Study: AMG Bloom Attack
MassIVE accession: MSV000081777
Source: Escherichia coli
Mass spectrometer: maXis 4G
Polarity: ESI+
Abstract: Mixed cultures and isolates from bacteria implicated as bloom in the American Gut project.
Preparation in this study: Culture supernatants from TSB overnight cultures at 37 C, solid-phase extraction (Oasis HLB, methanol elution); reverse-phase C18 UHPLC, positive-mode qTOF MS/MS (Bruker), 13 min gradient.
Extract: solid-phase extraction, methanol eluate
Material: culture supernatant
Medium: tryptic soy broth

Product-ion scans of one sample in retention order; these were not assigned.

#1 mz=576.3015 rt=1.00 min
++++, >50%: [314.171 576.300]
+++, 20-50%: [110.070 155.092 217.118 235.119 266.125 419.721]
++, 5-20%: [249.099 315.175 363.177 420.222 468.247 573.313]

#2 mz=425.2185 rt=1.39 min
++++, >50%: [110.070 244.166 261.122 338.848]
+++, 20-50%: [129.102 339.181]
++, 5-20%: [84.080 107.048 120.079 136.075 147.113 155.083 262.125 371.689]

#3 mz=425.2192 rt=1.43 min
++++, >50%: [261.124 338.848]
+++, 20-50%: [110.070 244.166 339.181]
++, 5-20%: [84.080 129.102 136.075 147.113 262.127 324.664 371.689 377.193 385.687]

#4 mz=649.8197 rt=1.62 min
++++, >50%: [314.171 649.819]
+++, 20-50%: [217.117 221.102 493.237]
++, 5-20%: [110.069 235.120 285.101 310.141 315.175 363.175 413.161 493.742 541.764]

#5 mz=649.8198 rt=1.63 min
++++, >50%: [314.171 649.819]
+++, 20-50%: [217.118]
++, 5-20%: [221.104 235.118 285.102 315.176 349.163 363.176 413.160 493.237 493.737 541.762 542.263]

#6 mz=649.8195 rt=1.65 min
++++, >50%: [314.171 649.819]
+++, 20-50%: [217.118 493.238]
++, 5-20%: [110.071 193.107 221.102 235.120 285.101 315.174 363.179 413.160 493.740 541.764]

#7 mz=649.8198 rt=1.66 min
++++, >50%: [314.171 649.819]
+++, 20-50%: [217.118 221.103]
++, 5-20%: [110.070 193.108 235.119 285.100 315.173 363.176 413.160 493.237 493.738 541.763]

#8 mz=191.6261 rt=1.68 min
++++, >50%: [86.095 110.070]
+++, 20-50%: [135.091 178.135]
++, 5-20%: [83.057 87.097 93.044 111.077 138.066 156.076]
+, <5%: [84.081 103.071 148.072 179.137]

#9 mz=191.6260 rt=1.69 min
++++, >50%: [86.095 110.070]
+++, 20-50%: [135.090]
++, 5-20%: [87.100 93.043 138.069 156.078]
+, <5%: [111.054 111.076 150.043 159.092 168.092 177.060]

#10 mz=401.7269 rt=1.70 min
++++, >50%: [244.129]
+++, 20-50%: [84.079 147.076]
++, 5-20%: [129.101 130.049 136.075 183.149 227.103 233.127 245.134 261.123 281.196 299.207 396.261]

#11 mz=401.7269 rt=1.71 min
++++, >50%: [244.129]
+++, 20-50%: [84.080 147.076 299.208]
++, 5-20%: [129.101 130.049 136.075 183.149 227.102 233.129 245.132 261.122 281.197 396.261]

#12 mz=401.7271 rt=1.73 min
++++, >50%: [244.129]
+++, 20-50%: [84.080 147.076 299.208]
++, 5-20%: [129.101 130.049 136.075 181.133 227.102 233.129 245.132 261.123 281.198 396.261]

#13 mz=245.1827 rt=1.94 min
++++, >50%: [86.094]
+++, 20-50%: [245.183]
++, 5-20%: [81.031 84.044 120.078 130.044 132.101 147.108 198.129]
+, <5%: [84.078 87.097 200.047 217.131 228.097]

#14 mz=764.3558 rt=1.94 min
++++, >50%: [764.355]
+++, 20-50%: [244.162]
++, 5-20%: [147.110 167.080 178.046 185.089 195.074 196.057 217.130 259.073 277.083 700.359]
+, <5%: [213.084 488.277]

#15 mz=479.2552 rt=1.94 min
++++, >50%: [156.074 479.255]
+++, 20-50%: [110.069 244.127 270.142]
++, 5-20%: [84.077 86.093 120.078 136.071 147.074 173.091 197.125 255.141 461.285]

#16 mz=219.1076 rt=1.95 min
++++, >50%: [120.077 219.108]
+++, 20-50%: [191.113]
++, 5-20%: [86.094 113.032 121.080 128.055 146.094 157.102 174.127]
+, <5%: [91.050 103.051 174.089 175.069]

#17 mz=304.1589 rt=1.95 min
++++, >50%: [130.062]
+++, 20-50%: [159.087]
++, 5-20%: [84.077 131.064 132.076 144.075 160.090 170.055 287.134 288.133]
+, <5%: [86.094 110.069 117.053 304.157]

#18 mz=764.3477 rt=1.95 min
++++, >50%: [764.347]
+++, 20-50%: [244.161]
++, 5-20%: [167.076 196.056 217.129 259.070 277.078]
+, <5%: [129.098 185.089 195.071 213.084 245.124 488.274 700.351]

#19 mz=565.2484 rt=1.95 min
++++, >50%: [217.113]
+++, 20-50%: [120.078 207.108 331.152 349.143]
++, 5-20%: [87.052 110.068 218.118 235.103 244.121 255.092 297.099 314.130 565.250]

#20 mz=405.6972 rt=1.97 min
++++, >50%: [136.070 244.121]
+++, 20-50%: [86.092 129.097 147.071]
++, 5-20%: [84.077 91.050 119.044 120.076 157.129 181.092 185.122 219.125 321.145]

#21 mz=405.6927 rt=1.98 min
++++, >50%: [136.068]
+++, 20-50%: [244.118]
++, 5-20%: [84.076 86.091 91.050 119.043 120.074 129.095 130.042 143.110 147.037 147.068 181.088 321.141]

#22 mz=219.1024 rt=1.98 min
++++, >50%: [120.075]
+++, 20-50%: [219.100]
++, 5-20%: [121.077 128.051 130.059 146.093 174.090 191.108]
+, <5%: [91.049 148.080 175.137]

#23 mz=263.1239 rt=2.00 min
++++, >50%: [116.063 120.073]
+++, 20-50%: [263.125]
++, 5-20%: [117.066 121.076]

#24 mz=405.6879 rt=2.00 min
++++, >50%: [136.067]
+++, 20-50%: [244.115]
++, 5-20%: [84.075 86.090 91.048 119.042 120.073 129.094 130.041 137.069 147.035 147.067 181.086 391.174]

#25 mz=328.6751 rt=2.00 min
++++, >50%: [86.091 104.046 244.152]
+++, 20-50%: [84.075 116.062 129.093 147.104 175.080 185.155 203.074]
++, 5-20%: [84.038 130.060 130.076 213.147]

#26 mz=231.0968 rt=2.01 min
++++, >50%: [158.085]
+++, 20-50%: [143.062 214.071 231.096]
++, 5-20%: [86.088 130.055 144.067 154.053 156.072 159.089 167.059 168.068 188.056 189.060]

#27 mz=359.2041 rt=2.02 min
++++, >50%: [86.089 242.132]
+++, 20-50%: [84.039 84.074 110.062 116.062 228.117 246.125]
++, 5-20%: [101.063 131.108 183.101 225.111 229.098 244.151]

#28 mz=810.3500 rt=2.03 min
++++, >50%: [136.064 810.349]
+++, 20-50%: [129.091 181.082 244.110 567.246]
++, 5-20%: [147.064 239.130 240.115 275.081 292.106 391.165 568.251]
+, <5%: [84.073]

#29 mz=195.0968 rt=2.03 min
++++, >50%: [195.097]
+++, 20-50%: [147.079]
++, 5-20%: [135.079 136.087 164.079 177.085]
+, <5%: [80.042 121.068 122.072 123.079 148.081 149.094 165.090 169.123]

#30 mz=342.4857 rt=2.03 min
++++, >50%: [84.073 86.088 129.091 244.146]
+++, 20-50%: [95.051 104.044 120.071 122.061 147.101 232.109 244.110]
++, 5-20%: [130.075 197.151 217.115]

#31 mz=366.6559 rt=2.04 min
++++, >50%: [86.087 120.055 272.111 315.149]
+++, 20-50%: [102.043 129.088 136.063 182.064 188.078 200.133 202.072 253.096 273.110]
++, 5-20%: [84.072]

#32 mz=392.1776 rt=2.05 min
++++, >50%: [183.130 211.122]
+++, 20-50%: [86.087 392.177]
++, 5-20%: [184.134 212.126 295.135]
+, <5%: [110.059 136.061]

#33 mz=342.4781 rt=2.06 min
++++, >50%: [84.071 95.050 129.088 142.107 244.140]
+++, 20-50%: [84.034 86.087 110.059 120.068 122.058 130.071 147.097 232.103 246.102]

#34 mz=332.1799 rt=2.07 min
++++, >50%: [86.085 215.115 219.108]
+++, 20-50%: [185.143 187.123]
++, 5-20%: [118.072 142.106 173.108 213.134 216.117 220.112 231.142 314.172 332.181]

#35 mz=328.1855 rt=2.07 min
++++, >50%: [229.128]
+++, 20-50%: [86.085 185.144 213.135 328.185]
++, 5-20%: [84.070 104.040 136.059 169.114 197.105 215.114 230.131 231.142 244.137]

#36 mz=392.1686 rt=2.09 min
++++, >50%: [183.126 211.118]
+++, 20-50%: [86.084 110.057 116.055 136.058 249.128 392.167]
++, 5-20%: [84.069 129.085 184.129 277.121 295.129 305.116]

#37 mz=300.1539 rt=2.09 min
++++, >50%: [86.084]
+++, 20-50%: [183.089 187.084]
++, 5-20%: [84.069 98.083 110.055 127.107 130.069 141.084 155.098 156.056 184.092 300.153]
+, <5%: [118.071]

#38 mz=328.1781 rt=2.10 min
++++, >50%: [229.123]
+++, 20-50%: [136.056 328.178]
++, 5-20%: [86.083 169.110 185.140 197.101 213.130 230.126]
+, <5%: [104.037 183.124 231.137 244.131]

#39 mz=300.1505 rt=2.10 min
++++, >50%: [86.084]
+++, 20-50%: [183.088 187.081]
++, 5-20%: [84.067 110.055 116.053 120.061 127.103 129.083 130.067 141.081 185.100 283.069 300.154]

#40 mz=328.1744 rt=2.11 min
++++, >50%: [229.121]
+++, 20-50%: [136.055 328.174]
++, 5-20%: [86.082 169.108 197.099 230.124]
+, <5%: [183.122]

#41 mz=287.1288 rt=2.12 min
++++, >50%: [287.129]
++, 5-20%: [84.031 85.051 86.083 110.055 112.069 116.052 120.061 130.045 174.038 175.093 245.091]
+, <5%: [106.032 228.089]

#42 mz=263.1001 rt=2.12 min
++++, >50%: [116.052 120.062]
+++, 20-50%: [263.100]
++, 5-20%: [86.082 121.064]
+, <5%: [84.067 93.054 103.038 117.054]

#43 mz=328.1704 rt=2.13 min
++++, >50%: [229.118]
+++, 20-50%: [328.171]
++, 5-20%: [136.053 169.106 197.096 230.121]

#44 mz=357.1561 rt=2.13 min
++++, >50%: [84.030 86.082 129.081 148.036 226.082]
+++, 20-50%: [84.066 102.038 115.068 130.028 261.103 339.149]
++, 5-20%: [198.091 213.112 228.134]

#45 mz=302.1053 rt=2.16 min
++++, >50%: [84.028 130.025 136.050 197.092 244.084]
+++, 20-50%: [86.080 147.049 169.102 227.061 233.086 261.076]
++, 5-20%: [98.041 129.077 215.090]

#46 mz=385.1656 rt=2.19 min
++++, >50%: [127.060 155.049 215.094]
+++, 20-50%: [86.078 240.121 268.110 272.104 385.165]
++, 5-20%: [110.048 156.050 183.111 216.098 269.113 328.158]

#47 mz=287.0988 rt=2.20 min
++++, >50%: [116.045 214.083]
+++, 20-50%: [142.066]
++, 5-20%: [112.061 117.047 120.054 127.058 155.047 156.061 169.071 186.094 197.060 215.086]
+, <5%: [157.074]

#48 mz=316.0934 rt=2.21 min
++++, >50%: [272.073]
+++, 20-50%: [188.051 229.103]
++, 5-20%: [86.076 104.028 112.061 183.082 183.107 200.104 202.045 213.038 227.062 255.051 273.076]

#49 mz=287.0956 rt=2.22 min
++++, >50%: [116.043 214.081]
+++, 20-50%: [142.065]
++, 5-20%: [112.061 120.052 127.057 155.045 169.070 186.092 197.060 215.082]
+, <5%: [86.076 117.046 156.058]

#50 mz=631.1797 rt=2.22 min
++++, >50%: [631.180]
+++, 20-50%: [244.073]
++, 5-20%: [129.072 147.042 183.082 227.060 229.102 255.051 272.073]
+, <5%: [120.052 130.019 240.080 245.076 391.108]

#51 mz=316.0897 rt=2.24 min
++++, >50%: [84.023 120.051 129.070]
+++, 20-50%: [84.059 86.074 130.018 147.040 222.072 229.098 240.077 272.069]
++, 5-20%: [112.058 115.059 180.064]

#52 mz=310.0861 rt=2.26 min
++++, >50%: [104.025 244.102]
++, 5-20%: [84.057 120.049 129.067 130.051 147.074 217.076 226.096 245.067 245.082 245.100 286.091]
+, <5%: [106.019]

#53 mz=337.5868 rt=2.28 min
++++, >50%: [143.078 244.062]
++, 5-20%: [84.020 130.014 136.038 144.080 147.035 171.066 227.041 233.065 245.064 261.052 268.094]
+, <5%: [86.072]

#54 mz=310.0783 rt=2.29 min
++++, >50%: [104.022 244.096]
+++, 20-50%: [84.056 116.037 120.046 129.064 147.071]
++, 5-20%: [86.070 217.071 226.094 245.072 245.095 251.050 279.037]

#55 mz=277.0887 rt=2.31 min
++++, >50%: [120.044]
+++, 20-50%: [84.018 86.070 130.010 211.081 244.057]
++, 5-20%: [147.031 169.082 183.093 197.070 212.085 227.034]
+, <5%: [115.051 245.058]

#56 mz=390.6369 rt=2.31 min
++++, >50%: [244.056]
+++, 20-50%: [84.054 147.032]
++, 5-20%: [86.070 129.063 130.010 181.080 183.094 197.105 211.081 227.035 245.057 247.080 341.154]

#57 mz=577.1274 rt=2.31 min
++++, >50%: [136.034 229.086 286.091 577.127]
+++, 20-50%: [120.045 127.048 181.043 245.056 292.042 331.064 428.089 575.113]
++, 5-20%: [155.035 349.048]

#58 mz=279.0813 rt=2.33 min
++++, >50%: [86.068 120.042]
++, 5-20%: [87.070 121.044 166.033 279.081]
+, <5%: [103.020]

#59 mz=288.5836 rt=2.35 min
++++, >50%: [110.034 116.031]
+++, 20-50%: [86.067 178.075 223.081 251.067]
++, 5-20%: [111.036 117.035 161.056 252.070]
+, <5%: [83.032 95.028 138.020 224.084]

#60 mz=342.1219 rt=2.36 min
++++, >50%: [229.076]
+++, 20-50%: [342.122]
++, 5-20%: [86.066 183.086 211.072 230.079]
+, <5%: [185.101]
